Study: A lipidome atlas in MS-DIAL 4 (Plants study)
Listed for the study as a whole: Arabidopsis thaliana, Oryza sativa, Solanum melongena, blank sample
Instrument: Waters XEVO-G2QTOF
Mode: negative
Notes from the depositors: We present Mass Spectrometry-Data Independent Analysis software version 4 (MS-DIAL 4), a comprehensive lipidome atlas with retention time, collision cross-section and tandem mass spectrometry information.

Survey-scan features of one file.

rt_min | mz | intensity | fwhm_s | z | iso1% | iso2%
10.80 | 880.8662 | 6.9e2 | 5 | - | - | -
10.80 | 101.9310 | 4.0e2 | 2 | - | - | -
10.80 | 881.8542 | 3.1e2 | 3 | - | - | -
10.80 | 195.8132 | 2.5e2 | 3 | - | - | -
10.81 | 221.8409 | 2.9e2 | 3 | - | - | -
10.81 | 144.8788 | 3.7e2 | 3 | - | - | -
10.81 | 197.8077 | 3.5e2 | 3 | - | - | -
10.81 | 324.9633 | 2.2e2 | 3 | - | - | -
10.81 | 245.9446 | 2.6e2 | 2 | - | - | -
10.81 | 219.8424 | 2.3e2 | 2 | - | - | -
10.82 | 881.8766 | 2.2e2 | 3 | - | - | -
10.82 | 127.0535 | 4.2e2 | 4 | - | - | -
10.82 | 187.9437 | 4.2e2 | 3 | - | - | -
10.83 | 119.9475 | 2.7e2 | 3 | - | - | -
10.84 | 144.9221 | 3.1e2 | 2 | - | - | -
10.84 | 243.9478 | 3.2e2 | 1 | - | - | -
10.85 | 231.9299 | 4.6e2 | 3 | - | - | -
10.85 | 157.9272 | 2.5e2 | 2 | - | - | -
10.85 | 124.0506 | 3.7e2 | 2 | - | - | -
10.85 | 199.8030 | 2.8e2 | 2 | - | - | -
10.86 | 146.9631 | 3.8e2 | 4 | - | - | -
10.86 | 121.0445 | 2.2e2 | 1 | - | - | -
10.87 | 130.9938 | 2.7e2 | 3 | - | - | -
10.87 | 159.9772 | 4.3e2 | 6 | - | - | -
10.87 | 125.0326 | 2.3e2 | 1 | - | - | -
10.87 | 106.0386 | 4.2e2 | 2 | - | - | -
10.87 | 110.0348 | 2.9e2 | 4 | - | - | -
10.88 | 240.8664 | 3.5e2 | 2 | - | - | -
10.88 | 110.0376 | 3.2e2 | 2 | - | - | -
10.88 | 134.0360 | 2.4e2 | 2 | - | - | -
10.88 | 226.8990 | 2.4e2 | 2 | - | - | -
10.89 | 255.8238 | 3.0e2 | 3 | - | - | -
10.90 | 136.0515 | 4.2e2 | 3 | - | - | -
10.90 | 340.9341 | 2.2e2 | 2 | - | - | -
10.90 | 124.0512 | 4.3e2 | 2 | - | - | -
10.91 | 137.0091 | 2.8e2 | 3 | - | - | -
10.91 | 257.8170 | 2.3e2 | 3 | - | - | -
10.92 | 106.0423 | 3.7e2 | 1 | - | - | -
10.92 | 231.9320 | 4.2e2 | 6 | - | - | -
10.92 | 110.0363 | 3.2e2 | 5 | - | - | -
10.92 | 148.0553 | 2.4e2 | 2 | - | - | -
10.92 | 160.8936 | 2.4e2 | 2 | - | - | -
10.93 | 121.0323 | 2.9e2 | 2 | - | - | -
10.94 | 144.8805 | 6.0e2 | 7 | - | - | -
10.94 | 320.7130 | 5.4e2 | 1 | - | - | -
10.94 | 255.8189 | 4.8e2 | 2 | - | - | -
10.94 | 243.9548 | 2.6e2 | 3 | - | - | -
10.94 | 130.9879 | 3.5e2 | 1 | - | - | -
10.95 | 937.5502 | 4.5e2 | 1 | - | - | -
10.95 | 136.0519 | 3.1e2 | 2 | - | - | -
10.95 | 142.8857 | 2.5e2 | 2 | - | - | -
10.95 | 245.9482 | 2.8e2 | 3 | - | - | -
10.95 | 219.8469 | 2.6e2 | 3 | - | - | -
10.95 | 187.9452 | 4.0e2 | 2 | - | - | -
10.95 | 123.0564 | 3.7e2 | 7 | - | - | -
10.95 | 195.8107 | 2.2e2 | 3 | - | - | -
10.96 | 144.9218 | 2.8e2 | 2 | - | - | -
10.98 | 124.0500 | 4.5e2 | 5 | - | - | -
10.98 | 142.8823 | 3.8e2 | 3 | - | - | -
10.98 | 106.0418 | 2.6e2 | 3 | - | - | -
10.99 | 320.7147 | 2.8e2 | 1 | - | - | -
10.99 | 182.8365 | 2.6e2 | 2 | - | - | -
11.00 | 245.9438 | 2.8e2 | 2 | - | - | -
11.00 | 125.0367 | 2.6e2 | 3 | - | - | -
11.00 | 197.8090 | 2.3e2 | 1 | - | - | -
11.01 | 377.2745 | 3.5e2 | 3 | - | - | -
11.01 | 134.0346 | 3.2e2 | 2 | - | - | -
11.01 | 245.9546 | 4.1e2 | 3 | - | - | -
11.01 | 255.8219 | 2.6e2 | 3 | - | - | -
11.02 | 110.0380 | 3.4e2 | 3 | - | - | -
11.02 | 148.0486 | 3.2e2 | 7 | - | - | -
11.02 | 189.8649 | 2.2e2 | 2 | - | - | -
11.03 | 219.8468 | 2.7e2 | 3 | - | - | -
11.03 | 150.0650 | 5.1e2 | 1 | - | - | -
11.03 | 226.8913 | 2.9e2 | 2 | - | - | -
11.03 | 187.9400 | 2.9e2 | 2 | - | - | -
11.03 | 123.0510 | 2.3e2 | 2 | - | - | -
11.03 | 159.9760 | 4.5e2 | 8 | - | - | -
11.04 | 195.8067 | 4.4e2 | 2 | - | - | -
11.04 | 140.0468 | 2.3e2 | 1 | - | - | -
11.05 | 127.0492 | 2.9e2 | 4 | - | - | -
11.05 | 144.9242 | 2.7e2 | 2 | - | - | -
11.06 | 245.9434 | 3.2e2 | 2 | - | - | -
11.06 | 226.9004 | 3.1e2 | 5 | - | - | -
11.06 | 106.0414 | 2.9e2 | 3 | - | - | -
11.06 | 160.8919 | 3.1e2 | 4 | - | - | -
11.06 | 130.0414 | 2.3e2 | 3 | - | - | -
11.07 | 101.9325 | 3.1e2 | 3 | - | - | -
11.08 | 187.9432 | 3.3e2 | 2 | - | - | -
11.08 | 695.4744 | 3.1e2 | 3 | - | - | -
11.08 | 102.9308 | 3.0e2 | 2 | - | - | -
11.08 | 158.8899 | 2.2e2 | 5 | - | - | -
11.09 | 231.9297 | 5.6e2 | 3 | - | - | -
11.09 | 146.9651 | 5.0e2 | 10 | - | - | -
11.09 | 257.8175 | 3.3e2 | 3 | - | - | -
11.09 | 150.0649 | 2.5e2 | 2 | - | - | -
11.09 | 181.9406 | 2.2e2 | 3 | - | - | -
11.09 | 485.2903 | 3.2e2 | 2 | - | - | -
11.10 | 245.9479 | 3.6e2 | 2 | - | - | -
11.10 | 485.2825 | 2.6e2 | 3 | - | - | -
11.10 | 238.8710 | 2.6e2 | 2 | - | - | -
11.10 | 243.9537 | 2.3e2 | 2 | - | - | -
11.11 | 124.0491 | 5.4e2 | 5 | - | - | -
11.11 | 106.0387 | 4.2e2 | 3 | - | - | -
11.11 | 136.0493 | 5.4e2 | 2 | - | - | -
11.11 | 106.0447 | 3.2e2 | 2 | - | - | -
11.11 | 125.0340 | 2.5e2 | 3 | - | - | -
11.11 | 121.0420 | 2.2e2 | 2 | - | - | -
11.12 | 671.4704 | 3.3e2 | 4 | - | - | -
11.12 | 255.8214 | 3.0e2 | 3 | - | - | -
11.12 | 107.0262 | 2.4e2 | 4 | - | - | -
11.12 | 197.8070 | 5.1e2 | 2 | - | - | -
11.12 | 144.8814 | 5.0e2 | 19 | - | - | -
11.12 | 322.7139 | 3.2e2 | 4 | - | - | -
11.12 | 127.0509 | 3.1e2 | 6 | - | - | -
11.12 | 134.0367 | 3.7e2 | 2 | - | - | -
11.13 | 102.9335 | 2.2e2 | 2 | - | - | -
11.13 | 693.4522 | 4.5e2 | 2 | - | - | -
11.13 | 164.0446 | 2.6e2 | 2 | - | - | -
11.13 | 110.0374 | 2.3e2 | 3 | - | - | -
11.14 | 124.0506 | 4.2e2 | 6 | - | - | -
11.14 | 137.0303 | 3.5e2 | 3 | - | - | -
11.14 | 322.7221 | 2.3e2 | 4 | - | - | -
11.15 | 137.0081 | 2.7e2 | 2 | - | - | -
11.15 | 130.0418 | 2.8e2 | 3 | - | - | -
11.16 | 190.8934 | 3.7e2 | 2 | - | - | -
11.16 | 243.9529 | 3.5e2 | 3 | - | - | -
11.16 | 130.9930 | 2.6e2 | 3 | - | - | -
11.17 | 231.9318 | 5.4e2 | 5 | - | - | -
11.17 | 377.2759 | 3.2e2 | 4 | - | - | -
11.17 | 106.0426 | 3.6e2 | 3 | - | - | -
11.17 | 162.8943 | 3.0e2 | 3 | - | - | -
11.18 | 226.8942 | 2.5e2 | 2 | - | - | -
11.18 | 197.8085 | 3.0e2 | 2 | - | - | -
11.18 | 257.8190 | 2.7e2 | 1 | - | - | -
11.20 | 159.9769 | 5.6e2 | 5 | - | - | -
11.20 | 219.8450 | 3.0e2 | 5 | - | - | -
11.21 | 124.0531 | 4.2e2 | 3 | - | - | -
11.21 | 695.4630 | 3.0e2 | 3 | - | - | -
11.21 | 123.0558 | 3.3e2 | 5 | - | - | -
11.21 | 127.0499 | 2.4e2 | 2 | - | - | -
11.22 | 195.8105 | 2.4e2 | 3 | - | - | -
11.22 | 119.9455 | 2.4e2 | 8 | - | - | -
11.22 | 160.8907 | 3.1e2 | 2 | - | - | -
11.22 | 257.8219 | 2.9e2 | 2 | - | - | -
11.22 | 255.8208 | 2.5e2 | 5 | - | - | -
11.23 | 101.9345 | 4.2e2 | 3 | - | - | -
11.23 | 240.8722 | 2.2e2 | 1 | - | - | -
11.23 | 320.7164 | 3.4e2 | 2 | - | - | -
11.24 | 197.8050 | 2.6e2 | 2 | - | - | -
11.24 | 106.0390 | 4.6e2 | 3 | - | - | -
11.24 | 669.4445 | 3.0e2 | 3 | - | - | -
11.24 | 150.0685 | 2.8e2 | 4 | - | - | -
11.24 | 125.0366 | 2.2e2 | 5 | - | - | -
11.24 | 136.0509 | 3.8e2 | 6 | - | - | -
11.25 | 123.0530 | 4.6e2 | 3 | - | - | -
11.25 | 148.0517 | 2.8e2 | 3 | - | - | -
11.26 | 110.0436 | 3.6e2 | 2 | - | - | -
11.26 | 245.9426 | 2.5e2 | 2 | - | - | -
11.26 | 162.8404 | 2.2e2 | 2 | - | - | -
11.27 | 123.0575 | 3.0e2 | 2 | - | - | -
11.27 | 261.8897 | 2.2e2 | 2 | - | - | -
11.27 | 156.9812 | 2.2e2 | 2 | - | - | -
11.27 | 102.9333 | 3.0e2 | 2 | - | - | -
11.28 | 377.2669 | 3.5e2 | 2 | - | - | -
11.28 | 182.8355 | 2.9e2 | 2 | - | - | -
11.29 | 197.8081 | 2.4e2 | 2 | - | - | -
11.29 | 282.9166 | 2.4e2 | 2 | - | - | -
11.29 | 357.8816 | 6.1e2 | 2 | - | - | -
11.30 | 137.0335 | 3.3e2 | 4 | - | - | -
11.30 | 123.0527 | 2.5e2 | 1 | - | - | -
11.30 | 255.8227 | 3.6e2 | 2 | - | - | -
11.30 | 254.8718 | 3.5e2 | 1 | - | - | -
11.30 | 322.7163 | 2.9e2 | 3 | - | - | -
11.30 | 695.4657 | 2.3e2 | 2 | - | - | -
11.31 | 106.0412 | 4.7e2 | 4 | - | - | -
11.31 | 134.0360 | 3.7e2 | 1 | - | - | -
11.31 | 257.8176 | 2.6e2 | 8 | - | - | -
11.31 | 158.8914 | 2.5e2 | 3 | - | - | -
11.31 | 153.0675 | 2.3e2 | 2 | - | - | -
11.31 | 201.9446 | 2.2e2 | 2 | - | - | -
11.32 | 130.9916 | 3.0e2 | 2 | - | - | -
11.32 | 320.7162 | 2.6e2 | 6 | - | - | -
11.32 | 197.8076 | 3.4e2 | 1 | - | - | -
11.32 | 101.9345 | 2.8e2 | 2 | - | - | -
11.32 | 148.0524 | 2.7e2 | 2 | - | - | -
11.33 | 908.8924 | 4.4e2 | 3 | - | - | -
11.33 | 159.9766 | 4.0e2 | 3 | - | - | -
11.33 | 136.0497 | 3.8e2 | 2 | - | - | -
11.33 | 101.9313 | 2.6e2 | 2 | - | - | -
11.34 | 110.0377 | 3.6e2 | 3 | - | - | -
11.34 | 671.4648 | 2.5e2 | 2 | - | - | -
11.35 | 123.0534 | 6.9e2 | 2 | - | - | -
11.35 | 122.0367 | 3.9e2 | 1 | - | - | -
11.35 | 127.0522 | 4.7e2 | 2 | - | - | -
11.35 | 159.8941 | 2.5e2 | 1 | - | - | -
11.35 | 231.9340 | 4.6e2 | 2 | - | - | -
11.35 | 150.0676 | 2.3e2 | 3 | - | - | -
11.36 | 112.9858 | 2.5e2 | 2 | - | - | -
11.37 | 123.0583 | 2.5e2 | 3 | - | - | -
11.38 | 101.9348 | 4.0e2 | 2 | - | - | -
11.38 | 908.8794 | 2.4e2 | 1 | - | - | -
11.38 | 160.8954 | 2.8e2 | 2 | - | - | -
11.39 | 243.9584 | 3.2e2 | 2 | - | - | -
11.39 | 125.0349 | 2.7e2 | 4 | - | - | -
11.40 | 110.0335 | 4.0e2 | 5 | - | - | -
11.40 | 189.8607 | 2.8e2 | 2 | - | - | -
11.40 | 159.8888 | 2.5e2 | 2 | - | - | -
11.40 | 142.8842 | 2.4e2 | 2 | - | - | -
11.41 | 187.9443 | 5.0e2 | 2 | - | - | -
11.42 | 146.9653 | 5.9e2 | 3 | - | - | -
11.42 | 106.0416 | 5.2e2 | 3 | - | - | -
11.42 | 695.4617 | 3.5e2 | 3 | - | - | -
11.42 | 148.0492 | 3.0e2 | 5 | - | - | -
11.42 | 136.0513 | 3.7e2 | 5 | - | - | -
11.43 | 187.9414 | 5.8e2 | 10 | - | - | -
11.43 | 322.7134 | 2.6e2 | 3 | - | - | -
11.44 | 156.8934 | 2.4e2 | 4 | - | - | -
11.44 | 144.9224 | 2.3e2 | 4 | - | - | -
11.45 | 137.0378 | 2.9e2 | 2 | - | - | -
11.45 | 127.0507 | 4.1e2 | 2 | - | - | -
11.45 | 226.8998 | 2.2e2 | 1 | - | - | -
11.46 | 130.9929 | 3.1e2 | 1 | - | - | -
11.46 | 159.9748 | 3.7e2 | 5 | - | - | -
11.46 | 110.0376 | 2.4e2 | 1 | - | - | -
11.46 | 197.8066 | 3.4e2 | 6 | - | - | -
11.46 | 377.2691 | 2.4e2 | 2 | - | - | -
11.46 | 322.7196 | 2.2e2 | 4 | - | - | -
11.47 | 231.9295 | 3.4e2 | 3 | 1 | 25 | -
11.48 | 359.8761 | 2.7e2 | 1 | - | - | -
11.48 | 139.0053 | 2.6e2 | 2 | - | - | -
11.48 | 107.0234 | 2.5e2 | 4 | - | - | -
11.49 | 119.9462 | 2.2e2 | 3 | - | - | -
11.49 | 136.0458 | 2.5e2 | 2 | - | - | -
11.50 | 106.0395 | 5.9e2 | 6 | - | - | -
11.50 | 110.0359 | 2.8e2 | 2 | - | - | -
11.51 | 148.0547 | 3.4e2 | 2 | - | - | -
11.51 | 144.9262 | 3.4e2 | 2 | - | - | -
11.51 | 255.8172 | 2.8e2 | 1 | - | - | -
11.51 | 257.8222 | 3.9e2 | 2 | - | - | -
11.51 | 160.8924 | 2.5e2 | 4 | - | - | -
11.51 | 226.8987 | 2.5e2 | 6 | - | - | -
11.51 | 195.8119 | 2.3e2 | 4 | - | - | -
11.51 | 221.8453 | 2.2e2 | 3 | - | - | -
11.52 | 245.9476 | 3.9e2 | 7 | - | - | -
11.52 | 160.9761 | 2.2e2 | 3 | - | - | -
11.53 | 695.4665 | 2.9e2 | 4 | - | - | -
11.53 | 146.9679 | 4.3e2 | 2 | - | - | -
11.53 | 123.0565 | 3.7e2 | 2 | - | - | -
11.53 | 112.9976 | 2.2e2 | 2 | - | - | -
11.54 | 121.0409 | 2.6e2 | 2 | - | - | -
11.54 | 142.8836 | 4.3e2 | 6 | - | - | -
11.54 | 148.0498 | 3.8e2 | 4 | - | - | -
11.55 | 146.9639 | 4.3e2 | 3 | - | - | -
11.55 | 182.8377 | 3.0e2 | 5 | - | - | -
11.56 | 162.8943 | 3.8e2 | 2 | - | - | -
11.56 | 190.8842 | 2.9e2 | 4 | - | - | -
11.57 | 112.9834 | 2.9e2 | 2 | - | - | -
11.57 | 671.4650 | 4.8e2 | 3 | - | - | -
11.57 | 187.9415 | 4.4e2 | 3 | - | - | -
11.57 | 130.0415 | 3.2e2 | 2 | - | - | -
11.58 | 199.8055 | 2.3e2 | 2 | - | - | -
11.58 | 219.8472 | 3.9e2 | 7 | - | - | -
11.58 | 136.0519 | 3.4e2 | 5 | - | - | -
11.58 | 322.7166 | 2.5e2 | 4 | - | - | -
11.58 | 219.8427 | 3.6e2 | 3 | - | - | -
11.58 | 125.0329 | 3.3e2 | 2 | - | - | -
11.60 | 245.9441 | 5.0e2 | 2 | - | - | -
11.60 | 197.8071 | 3.5e2 | 2 | - | - | -
11.60 | 249.9786 | 2.2e2 | 3 | - | - | -
11.61 | 137.0129 | 2.9e2 | 2 | - | - | -
11.61 | 150.0666 | 2.4e2 | 2 | - | - | -
11.61 | 120.0550 | 2.4e2 | 3 | - | - | -
11.61 | 315.8307 | 2.5e2 | 2 | - | - | -
11.63 | 101.9334 | 2.9e2 | 8 | - | - | -
11.63 | 195.8092 | 2.3e2 | 2 | - | - | -
11.63 | 134.0343 | 2.9e2 | 3 | - | - | -
11.63 | 121.0369 | 2.9e2 | 1 | - | - | -
11.64 | 150.0694 | 2.4e2 | 4 | - | - | -
11.64 | 159.9763 | 3.6e2 | 4 | - | - | -
11.64 | 243.9499 | 2.8e2 | 1 | - | - | -
11.64 | 125.0326 | 2.5e2 | 3 | - | - | -
11.64 | 377.2786 | 2.3e2 | 3 | - | - | -
11.65 | 110.0350 | 2.6e2 | 5 | - | - | -
11.65 | 146.9651 | 5.2e2 | 4 | - | - | -
11.65 | 110.0388 | 4.3e2 | 2 | - | - | -
11.66 | 123.0546 | 4.6e2 | 1 | - | - | -
11.66 | 245.9472 | 4.5e2 | 4 | - | - | -
11.66 | 201.9578 | 2.8e2 | 3 | - | - | -
11.67 | 204.9391 | 2.3e2 | 5 | - | - | -
11.67 | 106.0411 | 3.6e2 | 3 | - | - | -
11.68 | 501.1416 | 2.2e2 | 2 | - | - | -
11.68 | 485.2881 | 3.2e2 | 3 | - | - | -
11.68 | 938.5439 | 2.7e2 | 2 | - | - | -
11.69 | 159.9796 | 3.9e2 | 3 | - | - | -
11.69 | 187.9429 | 4.1e2 | 2 | - | - | -
11.69 | 144.8833 | 3.9e2 | 1 | - | - | -
11.69 | 162.8972 | 2.5e2 | 2 | - | - | -
11.70 | 137.0367 | 4.0e2 | 1 | - | - | -
11.71 | 156.9791 | 3.2e2 | 2 | - | - | -
11.71 | 127.0534 | 3.2e2 | 3 | - | - | -
11.71 | 134.0358 | 2.8e2 | 1 | - | - | -
11.71 | 144.8780 | 5.3e2 | 1 | - | - | -
11.71 | 485.2822 | 2.7e2 | 3 | - | - | -
11.72 | 136.0527 | 4.6e2 | 5 | - | - | -
11.72 | 219.8411 | 2.3e2 | 3 | - | - | -
11.72 | 112.9861 | 2.6e2 | 2 | - | - | -
11.73 | 148.0499 | 3.4e2 | 5 | - | - | -
11.73 | 123.0572 | 3.3e2 | 3 | - | - | -
11.74 | 134.0388 | 2.9e2 | 2 | - | - | -
11.74 | 255.8202 | 2.9e2 | 4 | - | - | -
11.74 | 240.8713 | 2.6e2 | 3 | - | - | -
11.74 | 112.9991 | 2.6e2 | 3 | - | - | -
11.74 | 101.9313 | 2.5e2 | 3 | - | - | -
11.75 | 144.8819 | 3.8e2 | 4 | - | - | -
11.75 | 130.9916 | 2.5e2 | 2 | - | - | -
11.75 | 320.7157 | 4.2e2 | 1 | - | - | -
11.75 | 322.7150 | 3.5e2 | 3 | - | - | -
11.75 | 257.8228 | 3.0e2 | 2 | - | - | -
11.75 | 231.9349 | 4.0e2 | 3 | - | - | -
11.75 | 110.0352 | 3.2e2 | 3 | - | - | -
11.75 | 144.9220 | 2.6e2 | 3 | - | - | -
11.76 | 146.9701 | 3.3e2 | 2 | - | - | -
11.76 | 137.0353 | 2.6e2 | 2 | - | - | -
11.76 | 159.9724 | 2.4e2 | 2 | - | - | -
11.77 | 160.8901 | 2.5e2 | 6 | - | - | -
11.78 | 122.0311 | 3.8e2 | 2 | - | - | -
11.78 | 693.4557 | 2.7e2 | 3 | - | - | -
11.78 | 136.0500 | 5.9e2 | 3 | - | - | -
11.78 | 102.9329 | 2.3e2 | 3 | - | - | -
11.79 | 245.9485 | 5.1e2 | 2 | - | - | -
11.79 | 197.8028 | 2.4e2 | 2 | - | - | -
11.79 | 320.7185 | 2.5e2 | 7 | - | - | -
11.80 | 201.9611 | 2.6e2 | 1 | - | - | -
11.80 | 124.0510 | 4.4e2 | 3 | - | - | -
11.80 | 399.9296 | 2.5e2 | 2 | - | - | -
11.80 | 110.0358 | 3.2e2 | 3 | - | - | -
11.80 | 243.9526 | 3.1e2 | 3 | - | - | -
11.81 | 134.0358 | 2.9e2 | 7 | - | - | -
11.82 | 127.0475 | 2.6e2 | 3 | - | - | -
11.82 | 146.9653 | 3.9e2 | 3 | - | - | -
11.83 | 693.4402 | 2.8e2 | 2 | - | - | -
11.83 | 695.4764 | 2.7e2 | 2 | - | - | -
11.83 | 101.9317 | 2.2e2 | 2 | - | - | -
11.83 | 226.8940 | 3.7e2 | 3 | - | - | -
11.84 | 231.9330 | 4.3e2 | 4 | - | - | -
11.84 | 142.8817 | 3.9e2 | 2 | - | - | -
11.84 | 255.8228 | 3.4e2 | 5 | - | - | -
11.84 | 123.0558 | 2.9e2 | 5 | - | - | -
11.84 | 197.8088 | 2.5e2 | 3 | - | - | -
11.84 | 195.8107 | 3.0e2 | 5 | - | - | -
11.85 | 322.7098 | 6.7e2 | 2 | - | - | -
11.85 | 187.9406 | 5.1e2 | 5 | - | - | -
11.85 | 219.8457 | 3.8e2 | 6 | - | - | -
11.85 | 101.9333 | 3.4e2 | 1 | - | - | -
11.85 | 144.9228 | 2.4e2 | 7 | - | - | -
11.87 | 144.8837 | 4.8e2 | 3 | - | - | -
11.87 | 119.9459 | 2.7e2 | 2 | - | - | -
11.87 | 144.8793 | 6.7e2 | 2 | - | - | -
11.87 | 130.9906 | 3.3e2 | 3 | - | - | -
11.87 | 935.9269 | 4.5e2 | 3 | - | - | -
11.87 | 197.8061 | 3.4e2 | 4 | - | - | -
11.87 | 112.9848 | 2.7e2 | 4 | - | - | -
11.87 | 110.0345 | 2.5e2 | 3 | - | - | -
11.88 | 243.8970 | 3.0e2 | 2 | - | - | -
11.89 | 139.0485 | 2.3e2 | 2 | - | - | -
11.89 | 123.0531 | 3.6e2 | 1 | - | - | -
11.89 | 187.9455 | 3.6e2 | 2 | - | - | -
11.89 | 245.9457 | 2.3e2 | 2 | - | - | -
11.89 | 130.0392 | 2.2e2 | 4 | - | - | -
11.90 | 936.9314 | 2.5e2 | 3 | - | - | -
11.91 | 127.0507 | 2.7e2 | 3 | - | - | -
11.91 | 142.8811 | 2.7e2 | 3 | - | - | -
11.91 | 106.0381 | 4.7e2 | 1 | - | - | -
11.93 | 161.8893 | 2.7e2 | 2 | - | - | -
11.94 | 231.9324 | 5.0e2 | 3 | - | - | -
11.94 | 160.8939 | 4.0e2 | 2 | - | - | -
11.94 | 158.8903 | 2.4e2 | 3 | - | - | -
11.94 | 935.9233 | 2.6e2 | 4 | - | - | -
11.95 | 245.9449 | 3.6e2 | 2 | - | - | -
11.95 | 150.0650 | 3.3e2 | 2 | - | - | -
11.95 | 125.0361 | 3.0e2 | 2 | - | - | -
11.96 | 195.8119 | 2.8e2 | 4 | - | - | -
11.96 | 137.0082 | 2.6e2 | 3 | - | - | -
11.96 | 695.4627 | 2.5e2 | 2 | - | - | -
11.96 | 322.7094 | 4.8e2 | 3 | - | - | -
11.96 | 485.2875 | 2.5e2 | 4 | - | - | -
11.96 | 110.0438 | 2.5e2 | 3 | - | - | -
11.97 | 187.9398 | 5.5e2 | 2 | - | - | -
11.97 | 257.8211 | 3.0e2 | 4 | - | - | -
11.97 | 197.8095 | 3.1e2 | 3 | - | - | -
11.98 | 130.9916 | 3.7e2 | 7 | - | - | -
11.98 | 144.9216 | 3.4e2 | 1 | - | - | -
11.98 | 320.7184 | 4.2e2 | 5 | - | - | -
11.98 | 221.8433 | 2.9e2 | 2 | - | - | -
11.98 | 309.0820 | 2.2e2 | 3 | - | - | -
11.99 | 142.8833 | 4.4e2 | 2 | - | - | -
11.99 | 134.0346 | 3.3e2 | 5 | - | - | -
11.99 | 377.2742 | 2.6e2 | 3 | - | - | -
11.99 | 144.8797 | 5.9e2 | 4 | - | - | -
